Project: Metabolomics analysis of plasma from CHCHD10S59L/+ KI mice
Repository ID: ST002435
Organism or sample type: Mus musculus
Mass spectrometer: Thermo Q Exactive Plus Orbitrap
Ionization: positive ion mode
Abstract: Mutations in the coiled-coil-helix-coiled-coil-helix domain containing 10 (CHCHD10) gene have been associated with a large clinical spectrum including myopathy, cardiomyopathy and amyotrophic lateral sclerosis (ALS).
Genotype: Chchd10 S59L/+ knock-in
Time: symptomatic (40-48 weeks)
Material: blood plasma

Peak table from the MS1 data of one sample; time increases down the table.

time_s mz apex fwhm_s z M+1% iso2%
354 117.058 2.7e5 2 - - -
355 132.066 3.4e5 102 - - -
355 237.088 3.2e5 5 - - -
355 327.117 6.6e5 2 - - -
355 173.093 2.7e5 4 - - -
355 319.151 1.4e6 2 1 20 -
355 380.097 5.3e5 6 - - -
355 323.146 5.3e5 2 - - -
355 158.084 4.6e5 5 - - -
356 170.060 1.1e6 4 1 13 -
356 261.128 7.1e5 5 1 13 11
356 157.076 6.6e5 5 - - -
356 142.065 3.6e5 4 - - -
356 226.144 1.1e6 12 - - -
356 130.066 7.5e5 5 1 13 -
356 117.058 3.6e5 2 - - -
356 115.055 3.1e5 4 - - -
356 132.081 1.4e6 4 - - -
356 192.066 6.3e5 3 1 15 -
356 143.073 4.2e5 3 - - -
356 94.066 2.9e5 4 - - -
356 337.213 2.8e5 3 1 27 -
357 114.067 5.8e5 6 - - -
357 166.087 4.7e5 25 1 12 -
357 160.076 3.3e5 4 - - -
357 136.076 3.1e5 4 - - -
357 209.093 1.6e6 3 1 12 -
357 83.061 1.6e6 82 - - -
357 243.054 4.5e5 4 1 12 -
357 176.129 3.2e5 2 - - -
357 100.113 3.1e5 75 - - -
357 170.118 8.8e5 2 1 8 -
357 330.203 3.3e5 2 - - -
357 227.080 1.8e6 2 1 12 -
357 366.276 4.4e5 3 - - -
357 365.107 3.4e5 3 - - -
357 143.073 2.9e5 1 - - -
357 231.075 2.8e5 2 - - -
358 316.249 5.0e5 3 1 22 -
358 325.250 7.7e5 2 - - -
358 120.081 2.9e5 15 - - -
358 169.986 3.1e5 1 - - -
358 248.126 1.7e6 5 1 13 -
358 72.082 1.1e6 83 - - -
359 59.061 4.1e5 30 - - -
359 385.037 4.6e5 3 1 13 -
360 61.041 6.4e5 3 - - -
360 362.242 3.3e5 3 1 17 -
361 116.108 5.8e5 2 1 6 -
361 173.079 5.7e5 4 - - -
361 174.124 3.6e5 4 1 15 -
362 191.082 5.7e5 4 1 13 -
362 217.105 4.6e5 6 - - -
363 74.097 6.3e5 2 - - -
363 201.093 2.7e5 11 - - -
364 83.061 1.1e6 2 - - -
364 737.362 4.0e5 6 - - -
364 91.981 8.3e5 7 - - -
364 805.350 5.6e5 5 - - -
364 771.357 4.8e5 7 - - -
365 364.932 6.8e5 6 - - -
365 567.894 1.5e6 6 1 41 -
365 170.079 1.1e6 8 1 11 -
365 772.859 4.2e5 6 - - -
365 839.846 5.0e5 6 - - -
365 74.061 4.3e5 10 - - -
365 156.063 2.9e5 7 - - -
365 327.117 2.0e6 3 1 15 -
365 420.886 1.6e6 5 - - -
365 230.064 1.4e6 4 1 10 -
365 736.860 1.2e6 7 - - -
365 80.949 1.1e6 10 - - -
365 218.920 9.8e5 4 - - -
365 352.899 9.1e5 5 - - -
365 488.874 8.7e5 7 - - -
365 556.862 8.5e5 3 - - -
365 624.850 7.8e5 3 - - -
365 202.069 6.5e5 6 - - -
365 760.825 6.0e5 2 - - -
365 74.097 5.2e5 2 - - -
365 82.946 4.4e5 10 - - -
365 354.896 3.2e5 2 - - -
365 626.846 3.1e5 3 - - -
365 828.813 2.9e5 2 - - -
365 867.822 2.9e5 2 - - -
366 363.931 1.9e6 6 - - -
366 635.882 1.5e6 6 1 34 -
366 432.919 1.1e6 6 - - -
366 500.907 7.0e5 7 - - -
366 160.969 6.0e5 6 - - -
366 211.070 6.0e5 4 - - -
366 704.870 4.7e5 6 - - -
366 203.184 4.3e5 5 - - -
366 422.883 4.0e5 5 - - -
366 668.872 3.9e5 6 - - -
366 490.871 2.8e5 5 - - -
366 184.059 2.7e5 8 - - -
366 228.956 2.1e6 7 - - -
366 804.848 1.6e6 7 - - -
366 159.968 1.3e6 7 - - -
366 132.004 1.2e6 8 - - -
366 692.837 4.8e5 4 - - -
366 199.991 3.0e5 7 - - -
366 128.071 1.6e6 3 - - -
366 83.061 1.2e6 3 - - -
366 320.154 3.8e5 3 - - -
366 226.861 3.4e5 6 - - -
367 228.085 4.4e5 8 - - -
367 112.076 5.5e5 7 - - -
367 86.061 5.4e5 2 - - -
367 92.982 3.2e5 7 - - -
368 347.232 1.1e6 1 1 22 -
368 210.111 3.7e5 3 - - -
369 128.071 1.7e6 2 - - -
369 72.082 6.6e5 2 - - -
369 261.132 2.9e5 14 - - -
369 86.061 6.0e5 1 - - -
369 120.081 3.2e5 1 - - -
370 302.197 3.2e5 6 - - -
370 124.087 3.2e5 9 - - -
371 114.092 5.1e5 11 - - -
371 645.301 3.1e5 4 1 41 -
371 623.319 5.9e5 3 1 27 -
372 332.040 7.1e5 5 - - -
372 583.326 6.8e5 3 1 33 7
372 601.337 3.2e5 3 1 35 -
372 114.092 4.7e5 2 - - -
372 400.027 3.3e5 5 - - -
372 123.056 4.5e5 2 - - -
372 61.041 6.1e5 6 - - -
372 288.076 5.8e5 5 - - -
372 116.108 3.1e5 7 - - -
373 270.065 1.3e6 5 1 8 6
373 310.058 7.7e5 5 1 10 6
373 173.056 2.7e5 2 - - -
374 123.056 1.0e6 3 1 7 -
374 266.056 7.9e5 2 1 7 -
374 288.038 3.4e5 3 - - -
374 61.041 6.2e5 1 - - -
375 131.050 3.1e5 6 - - -
375 559.333 4.8e5 3 1 28 -
375 414.014 4.5e5 6 1 13 -
375 267.117 1.7e6 4 1 13 5
375 465.100 6.3e5 3 1 18 -
375 288.218 4.8e5 2 1 18 -
375 549.989 4.7e5 6 1 16 -
375 278.038 4.5e5 5 1 12 -
375 397.112 3.3e5 3 - - -
376 167.093 8.1e5 6 1 13 -
376 149.060 4.7e5 6 1 15 -
376 482.001 4.6e5 5 - - -
376 617.977 3.5e5 5 - - -
376 123.100 3.2e5 8 - - -
376 118.066 7.5e5 6 - - -
377 128.071 2.0e6 237 - - -
377 248.126 5.9e5 10 - - -
378 347.232 4.5e5 1 - - -
378 210.111 3.2e5 1 - - -
378 289.101 6.4e5 3 1 17 -
378 577.413 5.3e5 2 1 36 -
378 366.276 4.1e5 3 1 17 -
378 158.154 3.6e5 34 1 16 -
378 186.161 3.1e5 3 - - -
378 388.258 2.7e5 3 1 23 -
379 132.077 4.1e5 2 - - -
379 194.118 3.7e5 2 - - -
379 191.082 3.5e5 3 - - -
380 136.112 6.7e5 14 1 12 -
380 362.243 6.3e5 2 1 17 -
380 173.165 3.8e5 3 1 12 -
380 317.185 3.1e5 2 - - -
380 252.075 4.2e5 3 1 17 -
380 61.041 6.9e5 6 - - -
380 130.159 4.1e5 23 - - -
380 432.323 2.7e5 3 1 30 -
380 181.109 7.4e5 2 1 9 -
381 196.145 6.3e5 2 1 12 -
381 237.197 3.2e5 2 - - -
381 158.118 5.4e5 6 1 13 -
381 150.128 4.9e5 21 - - -
381 194.118 4.2e5 22 - - -
381 84.081 3.0e5 1 - - -
381 83.061 2.0e6 39 - - -
381 113.072 6.0e5 3 - - -
381 124.087 5.1e5 34 - - -
382 167.118 8.2e5 2 1 11 -
382 114.092 5.5e5 11 - - -
382 85.065 4.4e5 2 - - -
382 112.076 7.2e5 16 - - -
382 555.295 3.3e5 4 1 41 -
382 62.061 2.8e5 2 - - -
382 184.170 2.6e5 19 - - -
382 86.061 7.1e5 22 - - -
382 155.118 1.5e6 3 1 10 -
382 479.303 3.5e5 3 1 45 -
382 215.126 2.7e5 24 - - -
383 74.061 5.4e5 21 - - -
383 60.045 4.1e5 44 - - -
383 176.129 9.6e5 3 1 8 -
383 223.142 9.5e5 4 1 10 -
383 347.232 7.3e5 1 - - -
383 325.249 3.2e5 1 - - -
383 140.071 3.2e5 3 - - -
384 61.041 6.4e5 8 - - -
386 88.076 2.0e6 38 - - -
386 237.158 5.0e5 4 1 11 -
386 59.061 4.6e5 19 - - -
386 170.118 6.3e5 5 - - -
386 70.066 4.3e5 19 - - -
386 210.111 3.1e5 1 - - -
387 364.122 4.6e5 3 - - -
387 552.377 2.8e5 4 - - -
387 74.097 1.5e6 36 - - -
387 319.151 2.8e5 3 - - -
388 301.213 3.5e5 8 1 15 -
389 364.122 1.2e6 1 - - -
389 230.064 5.4e5 1 - - -
389 211.069 4.9e5 1 - - -
389 342.140 3.9e5 2 - - -
389 543.428 5.3e5 3 1 41 8
389 114.092 5.3e5 27 - - -
390 497.348 2.0e6 3 1 27 5
390 150.078 3.1e5 3 - - -
390 408.323 2.6e5 5 1 31 -
391 246.207 5.1e5 4 1 16 -
391 352.260 3.4e5 4 - - -
391 146.118 3.1e5 3 - - -
392 492.252 8.3e5 4 1 27 -
392 470.270 3.8e5 4 - - -
392 449.373 3.5e5 3 1 31 -
392 427.391 3.1e5 3 1 33 -
392 502.294 2.6e5 4 1 24 -
392 112.076 5.3e5 4 - - -
393 312.041 1.2e6 6 - - -
393 397.131 2.9e5 5 - - -
393 545.444 5.6e5 5 1 43 10
393 364.123 4.6e5 2 1 16 -
393 478.236 4.1e5 3 1 17 -
393 329.143 3.2e5 5 1 18 -
393 210.111 4.8e5 5 - - -
394 73.029 2.8e5 13 - - -
394 215.176 2.8e5 6 - - -
394 80.949 7.4e5 6 - - -
394 61.041 5.8e5 3 - - -
394 112.076 5.4e5 3 - - -
394 240.208 4.5e5 3 1 17 -
394 567.239 3.9e5 6 - - -
395 314.281 7.9e5 3 1 24 -
395 230.064 4.7e5 2 - - -
395 211.069 3.4e5 2 - - -
396 115.087 2.9e5 4 - - -
396 325.250 2.8e5 4 1 27 -
396 185.165 1.9e6 3 1 12 -
396 336.263 6.3e5 3 1 17 -
396 273.218 2.7e5 3 1 15 -
396 618.440 3.2e5 3 - - -
396 125.108 3.1e5 4 - - -
397 74.061 4.7e5 8 - - -
397 319.151 4.0e5 2 - - -
397 327.117 3.9e5 2 - - -
397 158.964 3.5e5 7 - - -
397 226.192 3.4e5 3 1 17 -
397 85.077 3.3e5 5 - - -
398 579.429 3.3e5 3 1 40 -
398 246.207 1.3e6 3 1 13 -
398 61.041 5.2e5 2 - - -
398 364.122 8.3e5 2 - - -
398 342.141 2.8e5 2 - - -
399 80.949 7.5e5 3 - - -
399 211.069 4.4e5 2 - - -
399 347.232 1.1e6 1 1 19 -
399 210.111 8.9e5 1 - - -
399 325.250 6.2e5 1 1 21 -
399 333.216 3.2e5 1 - - -
400 116.108 1.5e6 3 - - -
400 119.050 1.3e6 6 - - -
400 147.044 8.6e5 6 1 12 -
400 545.444 5.5e5 4 - - -
400 362.021 4.9e5 6 1 17 -
400 100.113 2.7e5 36 - - -
400 137.079 3.4e5 6 - - -
401 172.095 1.3e6 6 1 6 -
401 183.085 9.2e5 6 1 5 -
401 200.090 1.1e6 8 - - -
401 360.227 1.1e6 6 1 20 -
401 170.118 1.1e6 1 - - -
401 210.111 9.7e5 1 - - -
401 347.232 8.7e5 1 1 19 -
401 80.949 7.6e5 4 - - -
401 364.123 7.5e5 1 - - -
401 230.064 6.3e5 1 - - -
401 211.069 6.2e5 1 - - -
401 118.066 4.7e5 6 - - -
401 188.129 2.7e5 1 - - -
401 113.072 2.6e5 1 - - -
401 123.045 1.6e6 6 - - -
401 339.248 5.0e5 6 1 12 -
401 327.117 3.6e5 2 - - -
401 126.067 3.2e5 3 - - -
401 72.082 1.2e6 35 - - -
401 61.041 5.4e5 6 - - -
401 70.066 4.5e5 4 - - -
402 421.342 6.3e5 3 1 32 -
402 95.050 3.6e5 6 - - -
402 399.360 3.2e5 3 1 26 -
402 249.160 4.1e5 3 1 19 -
402 319.151 4.5e5 4 - - -
403 74.061 4.2e5 11 - - -
403 526.294 1.3e6 4 1 29 -
403 437.315 2.9e5 2 1 26 -
403 242.020 9.7e5 2 1 9 8
404 96.922 3.0e5 2 - - -
404 376.201 9.7e5 3 1 20 9
404 192.040 4.0e5 2 - - -
404 70.066 3.6e5 4 - - -
404 257.994 1.3e6 3 1 10 14
404 258.900 3.4e5 2 - - -
404 104.108 1.4e6 1 - - -
404 170.118 1.2e6 1 1 9 -
404 363.206 1.1e6 1 1 19 -
404 210.111 4.9e5 2 - - -
404 264.845 4.0e5 2 - - -
404 226.085 3.4e5 1 - - -
404 347.232 3.4e5 2 - - -
404 142.123 3.0e5 1 - - -
404 349.190 2.7e5 1 - - -
404 210.161 2.7e5 2 - - -
405 579.429 2.7e5 3 1 37 -
405 208.014 1.6e6 5 - - -
405 564.250 3.1e5 3 1 34 -
406 86.061 5.2e5 6 - - -
407 123.928 7.9e5 2 - - -
407 714.653 5.4e5 6 - - -
407 795.620 4.2e5 5 - - -
407 502.294 3.5e5 6 1 42 -
408 188.069 5.3e5 7 - - -
408 794.619 1.9e6 6 - - -
408 546.729 1.6e6 6 1 8 -
408 798.616 5.6e5 5 - - -
408 126.921 4.6e5 7 - - -
408 712.655 1.6e6 6 - - -
408 796.617 1.6e6 6 - - -
408 294.844 1.5e6 6 - - -
408 442.797 9.6e5 12 - - -
408 630.691 5.7e5 6 1 13 -
408 610.721 5.1e5 10 - - -
408 528.757 5.0e5 10 - - -
408 778.645 2.9e5 8 - - -
408 462.767 9.6e5 6 - - -
408 83.061 9.0e5 1 - - -
408 210.883 8.0e5 7 - - -
408 216.064 7.9e5 8 - - -
408 79.991 4.4e5 4 - - -
409 109.917 3.1e5 6 - - -
409 376.808 1.5e6 6 1 5 -
409 459.775 7.5e5 6 - - -
409 461.773 3.6e5 6 - - -
409 358.836 5.2e5 12 - - -
409 293.849 5.1e5 7 - - -
410 83.061 1.2e6 2 - - -
410 88.076 8.9e5 1 - - -
410 123.928 7.5e5 4 - - -
410 79.990 3.9e5 1 - - -
411 526.759 1.1e6 12 - - -
411 83.061 1.1e6 2 - - -
411 190.912 6.9e5 15 - - -
411 694.683 3.9e5 9 - - -
411 532.704 3.9e5 2 - - -
412 482.326 3.0e5 3 - - -
412 79.990 2.8e5 4 - - -
412 280.819 1.0e6 4 - - -
412 114.893 6.1e5 7 - - -
412 282.817 4.4e5 6 - - -
412 444.795 3.4e5 12 - - -
412 534.702 3.0e5 11 - - -
412 818.609 3.0e5 4 1 50 -
412 804.532 2.7e5 3 1 48 -
413 766.578 4.2e5 3 - - -
413 480.310 4.8e5 4 - - -
413 868.528 3.3e5 3 1 51 -
414 830.573 9.6e5 3 1 50 -
414 824.620 3.4e5 3 1 48 17
414 86.061 5.7e5 9 - - -
414 409.284 4.8e5 3 1 25 -
415 371.328 2.7e5 3 - - -
415 83.061 1.3e6 4 - - -
415 88.076 1.1e6 5 - - -
415 133.032 1.2e6 6 1 8 6
415 820.588 9.4e5 3 1 50 24
415 393.894 2.8e5 5 - - -
415 225.971 2.0e6 5 1 6 17
415 847.546 1.4e6 5 - - -
415 838.634 4.0e5 5 1 49 -
416 104.053 7.8e5 6 - - -
416 61.041 4.7e5 2 - - -
416 376.201 2.2e6 4 1 23 -
416 795.612 8.0e5 4 - - -
416 837.621 5.9e5 7 - - -
416 86.097 5.3e5 8 - - -
416 125.000 5.0e5 3 - - -
